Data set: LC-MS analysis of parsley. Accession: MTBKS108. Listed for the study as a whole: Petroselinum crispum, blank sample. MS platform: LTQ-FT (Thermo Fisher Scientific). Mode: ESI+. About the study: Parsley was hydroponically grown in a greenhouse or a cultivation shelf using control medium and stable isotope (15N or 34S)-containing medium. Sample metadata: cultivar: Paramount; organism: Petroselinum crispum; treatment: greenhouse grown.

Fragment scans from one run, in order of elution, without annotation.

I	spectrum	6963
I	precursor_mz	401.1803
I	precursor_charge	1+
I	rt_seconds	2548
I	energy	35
m/z Relative
385.675 5
384.216 4
383.070 100
371.259 7
369.146 21
365.062 10
359.385 5
356.290 7
355.370 33
353.215 7
339.414 9
330.274 3
323.091 6
319.100 5
310.005 6
308.912 8
299.119 3
280.112 4
263.304 4
260.935 5
237.126 3
235.090 4
219.132 7
216.985 5
173.029 3
167.020 8
153.102 8
146.840 6

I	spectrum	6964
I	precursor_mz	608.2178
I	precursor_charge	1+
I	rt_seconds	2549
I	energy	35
m/z Relative
590.403 17
589.371 3
574.688 3
543.967 4
459.897 4
446.321 8
445.500 8
428.932 48
428.235 22
400.213 3
393.028 100
374.973 29
360.290 4
357.098 3
332.978 4
324.259 5
307.043 16
289.163 59
270.968 10
265.920 3
247.041 78
245.210 4
230.990 8
219.206 3
205.121 70
193.042 7
188.957 8
181.149 15

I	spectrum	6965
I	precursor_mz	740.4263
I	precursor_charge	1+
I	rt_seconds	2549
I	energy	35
m/z Relative
561.212 100
309.030 3

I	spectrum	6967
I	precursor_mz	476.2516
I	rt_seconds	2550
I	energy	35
m/z Relative
440.889 19
422.941 100
381.003 4

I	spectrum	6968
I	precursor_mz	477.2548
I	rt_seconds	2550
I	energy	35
m/z Relative
441.936 25
441.278 4
423.960 100
423.344 17
382.060 3

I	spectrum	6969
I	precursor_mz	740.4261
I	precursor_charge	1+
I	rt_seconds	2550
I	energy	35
m/z Relative
561.168 100
473.199 3
353.167 4
309.152 3

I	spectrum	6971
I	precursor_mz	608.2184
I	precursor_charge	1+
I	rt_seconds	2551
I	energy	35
m/z Relative
590.478 5
589.875 9
446.140 7
429.046 27
428.438 43
411.034 25
410.346 9
393.076 100
392.377 16
375.183 25
306.953 8
289.032 66
271.187 14
248.991 3
247.147 75
231.036 11
205.087 84
193.026 6
181.080 17

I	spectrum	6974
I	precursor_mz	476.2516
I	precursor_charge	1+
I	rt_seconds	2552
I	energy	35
m/z Relative
441.828 34
424.042 100
423.432 20
381.992 4

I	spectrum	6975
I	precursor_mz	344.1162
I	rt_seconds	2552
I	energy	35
m/z Relative
326.762 66
326.029 12
255.104 12
223.027 100
164.973 19

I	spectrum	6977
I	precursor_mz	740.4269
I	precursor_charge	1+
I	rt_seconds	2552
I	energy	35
m/z Relative
561.125 100
309.062 4

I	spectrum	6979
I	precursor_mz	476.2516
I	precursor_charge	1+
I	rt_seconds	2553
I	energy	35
m/z Relative
441.850 24
441.133 8
424.001 100
423.345 38
382.067 3

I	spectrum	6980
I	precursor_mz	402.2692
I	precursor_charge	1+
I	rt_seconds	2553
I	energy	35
m/z Relative
385.175 100
